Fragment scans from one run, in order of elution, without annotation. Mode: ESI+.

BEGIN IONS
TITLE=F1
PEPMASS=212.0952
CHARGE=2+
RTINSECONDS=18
50.4848 1
58.0661 5
60.3023 1
64.4057 1
72.0815 5
73.5629 1
77.9300 1
80.0890 1
80.1101 1
80.1980 1
80.2210 1
83.5667 1
83.6885 1
83.6940 1
83.7350 1
86.3507 1
87.4347 1
87.6268 1
88.0762 1
90.0918 2
91.6151 1
91.7081 1
96.2080 1
96.2147 1
100.7435 1
105.9288 1
121.7689 1
123.0116 3
176.4193 1
178.6093 1
181.9897 1
195.1120 1
212.0952 100
END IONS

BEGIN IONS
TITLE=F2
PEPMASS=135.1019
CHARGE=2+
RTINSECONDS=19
58.0600 13
64.4114 14
66.4053 11
70.6913 11
73.0657 100
76.5300 13
76.5352 17
79.8712 13
79.8977 26
79.9873 15
80.0367 20
80.0603 14
80.0665 19
82.6170 12
83.4870 13
83.5969 13
83.6351 15
87.2930 19
87.3875 20
87.4353 15
89.0604 14
93.7893 14
95.9914 19
105.6558 14
107.8737 21
121.7784 24
137.5466 12
END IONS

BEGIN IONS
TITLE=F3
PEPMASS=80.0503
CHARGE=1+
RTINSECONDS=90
53.0395 1
80.0503 100
END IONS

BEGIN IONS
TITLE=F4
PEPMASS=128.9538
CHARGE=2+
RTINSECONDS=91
54.1211 2
62.9826 20
64.4105 2
70.6895 1
71.7142 2
71.7367 2
73.7522 1
74.8226 2
77.9344 2
78.1048 2
78.1112 3
78.1623 2
78.1721 1
78.2159 1
81.5792 2
81.5894 2
81.6217 3
81.6861 2
85.3018 2
85.3394 2
85.3679 2
85.3742 3
89.3139 2
89.3853 2
93.6859 1
93.6923 2
93.7733 2
96.2174 2
98.2374 2
107.8681 2
108.6548 2
114.4493 2
128.9538 100
131.6600 2
138.5569 2
143.0296 2
END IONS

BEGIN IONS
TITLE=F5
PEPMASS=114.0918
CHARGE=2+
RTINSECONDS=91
55.0551 1
58.9293 1
69.0706 6
69.2543 1
70.6893 1
72.1467 1
75.2709 1
75.4683 1
77.9355 1
78.5640 1
78.5775 1
78.5823 1
78.6031 1
78.6301 1
78.7361 1
78.7421 1
79.0550 7
82.0585 1
82.1071 1
82.1121 1
85.8798 1
85.9091 1
85.9399 1
86.8080 1
87.3051 1
89.9498 1
89.9551 1
94.2228 1
94.2831 1
94.3260 1
96.0811 6
97.0650 1
103.9507 1
114.0917 100
121.7695 1
131.0679 1
END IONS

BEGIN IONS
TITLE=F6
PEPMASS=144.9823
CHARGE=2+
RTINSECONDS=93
62.9299 42
78.5773 5
103.9561 4
121.9665 100
144.9824 12
END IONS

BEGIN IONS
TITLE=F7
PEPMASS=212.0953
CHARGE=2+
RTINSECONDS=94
58.0660 5
59.0501 1
72.0814 3
88.0762 1
90.0920 3
121.7778 1
123.0114 3
131.4360 1
184.4681 1
212.0952 100
END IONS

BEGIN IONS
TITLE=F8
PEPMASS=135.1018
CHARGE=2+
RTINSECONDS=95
54.1222 21
55.1621 20
58.9311 22
70.6906 30
73.0657 100
75.4633 22
75.5160 24
77.7690 23
77.8297 25
77.9367 29
78.7415 26
78.7521 23
78.7761 23
78.7883 23
78.8123 28
78.8322 26
78.8370 23
78.8692 26
78.8912 24
82.3169 28
86.1867 24
86.2433 24
86.2588 23
86.3567 29
89.0606 29
90.1489 27
94.5091 26
96.2184 32
105.2901 23
107.8712 23
109.5869 25
121.7785 27
131.4608 25
141.5569 23
153.3306 21
153.3436 20
END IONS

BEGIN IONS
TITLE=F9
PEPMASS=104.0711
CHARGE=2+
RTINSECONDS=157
53.5492 22
58.0661 28
64.8266 23
69.1671 23
70.4163 24
70.6886 27
72.0964 30
72.1615 37
75.2658 59
75.2708 29
75.2879 42
75.2935 31
78.3988 41
78.4122 26
78.5191 37
78.5460 32
78.5740 38
78.5984 37
82.0467 29
82.1063 53
85.8822 40
86.0609 100
86.3546 37
87.1005 50
89.7094 27
89.8947 40
89.9244 31
93.8919 26
94.0284 31
94.2588 34
94.2663 27
104.0716 53
109.1211 27
121.7665 24
END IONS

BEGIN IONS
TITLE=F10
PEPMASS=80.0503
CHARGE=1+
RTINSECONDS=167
53.0395 2
80.0503 100
END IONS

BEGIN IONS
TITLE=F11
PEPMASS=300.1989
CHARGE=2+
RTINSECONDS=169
57.0708 6
62.0609 18
67.0550 5
77.9375 3
81.0706 14
84.0815 11
85.0656 5
99.0447 13
102.0918 23
115.0395 4
123.1172 14
143.0946 13
145.0494 7
159.0654 5
193.1388 64
202.1079 7
216.1229 12
250.1539 14
300.1990 100
302.1961 8
345.2370 5
416.2279 4
459.2688 4
END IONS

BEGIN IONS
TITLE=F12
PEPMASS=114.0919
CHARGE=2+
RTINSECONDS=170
54.1202 1
61.7071 1
64.9661 1
67.2770 1
69.0707 5
72.3524 1
72.3606 1
72.3730 1
72.3782 1
72.4139 1
75.4506 1
75.4632 1
75.4728 1
75.4782 1
75.4858 2
75.4910 2
77.7618 1
78.7179 1
78.7278 1
78.7605 2
78.7799 2
78.8037 2
78.8094 2
79.0549 7
82.3446 1
86.1303 1
86.1549 1
86.3528 1
94.3827 1
94.4734 1
94.5300 1
94.5991 1
96.0816 5
96.2147 1
114.0918 100
121.0837 1
END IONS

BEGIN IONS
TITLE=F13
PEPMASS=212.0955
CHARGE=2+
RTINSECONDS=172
58.0660 5
72.0817 4
85.0410 1
88.0764 1
90.0920 3
123.0110 3
168.0690 1
212.0954 100
END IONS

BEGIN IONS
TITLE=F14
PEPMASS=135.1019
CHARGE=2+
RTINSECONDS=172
58.9379 17
65.9850 11
70.6974 15
71.5067 12
73.0655 100
74.3674 13
74.3755 13
74.3806 15
77.6087 12
77.6161 11
77.6338 17
77.6470 12
77.6666 14
77.6712 14
77.6932 17
77.7393 12
77.8188 14
77.8407 13
81.1547 13
81.2081 12
84.8598 20
84.9285 15
88.7803 14
88.8394 15
89.0603 15
93.0842 14
93.2183 15
93.2254 13
102.6598 14
107.8774 12
131.3441 15
END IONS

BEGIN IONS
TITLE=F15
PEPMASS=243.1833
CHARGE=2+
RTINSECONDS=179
57.0708 4
58.0660 3
62.0608 9
67.0551 3
81.0706 14
84.0816 11
85.0654 3
95.0862 3
102.0919 52
123.1171 17
173.1234 4
193.1389 32
215.1517 5
243.1832 100
300.3412 6
302.1963 27
345.2378 8
424.3070 5
END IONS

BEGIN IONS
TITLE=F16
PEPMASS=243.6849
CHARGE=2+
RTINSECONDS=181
57.0707 3
62.0610 4
72.0376 2
75.1363 2
75.2278 2
77.8322 2
78.4075 3
78.4121 2
78.4287 3
78.4341 3
78.5371 2
81.0706 8
82.0742 3
84.0815 9
85.6972 3
85.7275 3
85.7776 3
102.0920 40
103.0952 10
109.2583 2
121.7730 3
123.1175 11
124.1206 4
130.8536 2
152.6236 3
152.6372 3
173.6248 3
184.4691 2
193.1391 5
193.6404 27
243.6847 100
300.3310 15
302.1970 13
303.2004 15
346.2435 3
425.3113 3
END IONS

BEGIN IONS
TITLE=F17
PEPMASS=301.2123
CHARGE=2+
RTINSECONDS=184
69.0707 7
70.0659 6
74.0608 8
88.0763 15
89.0798 4
91.0549 8
92.0583 4
142.1228 100
213.0908 8
214.0943 21
301.2116 41
END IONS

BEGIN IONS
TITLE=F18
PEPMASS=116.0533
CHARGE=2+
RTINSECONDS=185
59.9911 99
70.0660 16
88.0222 100
116.0534 11
END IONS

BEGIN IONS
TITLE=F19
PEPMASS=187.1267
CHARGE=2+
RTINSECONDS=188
55.0552 13
83.0862 13
88.0222 100
100.0761 11
114.0555 8
187.1268 87
END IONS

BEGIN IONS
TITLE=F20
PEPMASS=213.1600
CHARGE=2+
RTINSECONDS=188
55.0552 8
70.0660 12
83.0863 4
88.0764 100
91.0550 5
119.0494 10
131.0817 9
213.1600 97
END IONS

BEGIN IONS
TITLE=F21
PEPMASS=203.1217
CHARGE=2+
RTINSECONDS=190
59.9911 21
86.0067 35
88.0223 24
116.0533 87
130.0324 100
203.1246 9
END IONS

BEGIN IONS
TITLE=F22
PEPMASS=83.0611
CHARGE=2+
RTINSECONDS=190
50.4764 9
55.0552 12
56.8012 10
58.8630 9
58.9307 12
61.4143 11
64.4070 9
66.2556 8
66.2817 8
68.9993 9
75.0241 12
75.0949 15
77.9342 9
78.2663 10
78.3009 9
78.3065 14
78.3201 14
78.3257 11
78.3305 12
78.3448 10
78.3714 10
78.3959 14
78.5142 12
78.5414 12
83.0612 100
85.5668 12
89.6332 12
96.2175 9
103.5568 10
END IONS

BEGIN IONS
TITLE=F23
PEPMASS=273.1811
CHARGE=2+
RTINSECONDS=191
71.0738 5
108.0812 5
110.0969 7
128.1073 100
273.1809 26
END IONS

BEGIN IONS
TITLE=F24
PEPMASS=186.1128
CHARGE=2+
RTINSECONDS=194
56.0504 9
57.0345 9
74.0609 14
82.0658 7
84.0451 75
100.0762 58
126.0917 21
130.0501 100
140.1071 64
158.1177 13
186.1121 54
END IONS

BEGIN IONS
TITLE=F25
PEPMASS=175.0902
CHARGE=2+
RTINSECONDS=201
86.0066 22
88.0222 100
130.0323 76
175.0903 16
END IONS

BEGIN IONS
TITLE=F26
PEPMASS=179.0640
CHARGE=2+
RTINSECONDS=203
97.0400 2
109.0113 1
135.0138 5
136.0217 16
150.0009 1
163.0326 2
164.0403 8
179.0639 100
END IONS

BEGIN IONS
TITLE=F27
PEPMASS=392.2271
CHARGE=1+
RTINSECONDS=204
120.0811 18
121.0833 9
122.0926 6
180.1020 15
181.1054 12
249.1315 8
266.1389 50
267.1421 100
300.3565 7
304.1739 7
357.2792 17
374.2188 4
392.2254 16
END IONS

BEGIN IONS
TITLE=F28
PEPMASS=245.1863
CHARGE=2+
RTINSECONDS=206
69.0707 8
86.0972 100
128.1073 6
142.1228 7
245.1862 13
END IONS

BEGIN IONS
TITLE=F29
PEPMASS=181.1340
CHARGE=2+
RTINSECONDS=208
53.0395 4
80.0502 7
125.0601 4
135.0922 4
137.1076 24
163.1234 71
181.1339 100
END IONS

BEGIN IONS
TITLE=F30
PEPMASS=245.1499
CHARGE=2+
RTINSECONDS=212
69.0707 6
86.0971 50
110.0969 5
128.1073 100
142.1228 19
245.1493 21
END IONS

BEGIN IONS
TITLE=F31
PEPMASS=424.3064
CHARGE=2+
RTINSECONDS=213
55.0551 4
67.0549 5
79.0552 4
81.0708 4
91.0547 6
93.0706 6
95.0861 7
105.0703 9
119.0859 6
131.0857 5
143.0856 7
145.1016 7
155.0854 7
157.1012 7
169.1010 6
181.1015 5
183.1169 5
245.1541 8
253.1592 5
271.1695 17
300.3568 4
317.2267 10
335.2370 36
353.2476 100
371.2584 44
389.2687 70
407.2795 24
424.3068 52
END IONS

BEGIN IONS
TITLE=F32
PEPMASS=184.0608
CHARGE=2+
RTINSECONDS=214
65.0394 6
92.0501 4
148.0394 39
166.0501 100
184.0606 48
END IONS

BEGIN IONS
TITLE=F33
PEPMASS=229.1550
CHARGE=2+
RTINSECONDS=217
69.0707 5
70.0659 30
86.0971 63
116.0710 100
229.1549 30
END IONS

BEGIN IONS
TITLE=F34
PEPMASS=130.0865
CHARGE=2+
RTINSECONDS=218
56.0503 8
67.0551 11
68.0503 8
70.0660 69
72.0452 20
73.0530 44
74.0245 12
82.0660 5
84.0452 13
84.0815 65
94.0656 6
112.0761 92
130.0865 100
END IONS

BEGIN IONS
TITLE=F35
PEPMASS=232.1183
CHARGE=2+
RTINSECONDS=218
55.0552 8
56.0504 7
56.0584 4
57.0344 4
68.0504 6
70.0660 8
72.0816 57
73.0849 26
82.0661 6
84.0451 6
84.0816 6
86.0969 15
87.1003 11
98.0784 7
100.0763 14
112.0761 38
114.0918 7
126.0915 29
127.0891 9
128.0971 15
128.1074 8
129.1109 11
130.0864 20
144.1019 7
152.0970 5
158.0813 38
167.1201 8
168.1021 13
172.0966 17
176.0920 18
185.1310 100
186.1132 11
186.1493 4
190.1082 7
214.1074 21
232.1176 46
END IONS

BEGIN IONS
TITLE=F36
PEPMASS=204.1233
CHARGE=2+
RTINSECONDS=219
68.0503 8
84.0454 5
86.0972 27
98.0607 33
100.0762 10
102.0555 6
112.0762 9
114.0916 5
126.0552 8
136.0623 6
138.0553 10
144.0657 100
158.0816 6
158.1178 52
162.1128 5
204.1242 15
END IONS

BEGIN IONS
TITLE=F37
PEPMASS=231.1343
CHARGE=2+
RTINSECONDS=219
55.0551 12
72.0816 100
86.0971 34
114.0917 5
128.1073 30
132.1022 8
231.1343 5
END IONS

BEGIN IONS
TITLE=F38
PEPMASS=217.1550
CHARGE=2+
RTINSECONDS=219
55.0551 12
72.0816 100
118.0866 5
217.1550 10
END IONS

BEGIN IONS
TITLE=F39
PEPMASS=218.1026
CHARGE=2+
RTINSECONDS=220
56.0505 5
68.0503 8
72.0816 15
73.0848 8
80.0503 7
82.0659 9
84.0451 9
84.0814 5
86.0607 8
100.0763 23
112.0762 87
114.0917 18
130.0865 42
132.0658 5
158.0814 40
172.1334 100
176.0920 16
218.1024 20
END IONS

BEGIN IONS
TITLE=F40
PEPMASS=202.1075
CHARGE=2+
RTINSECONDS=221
55.0552 7
56.0505 4
57.0344 18
74.0609 87
77.9363 4
82.0659 4
83.0499 19
84.0451 16
86.0971 8
96.0814 7
100.0761 7
101.0604 56
130.0499 18
138.0916 18
156.1018 13
156.1385 70
174.1127 20
184.0971 26
202.1075 100
END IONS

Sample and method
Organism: Homo sapiens
Instrument: Thermo Q Exactive HF hybrid Orbitrap
Time: infancy
Clinical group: peanut allergic
Material: feces
Sample: chromatography: HILIC; SeQuant ZIC-pHILIC (150 x 2.1 mm,5um); allergic infant: Allergic infant
Title: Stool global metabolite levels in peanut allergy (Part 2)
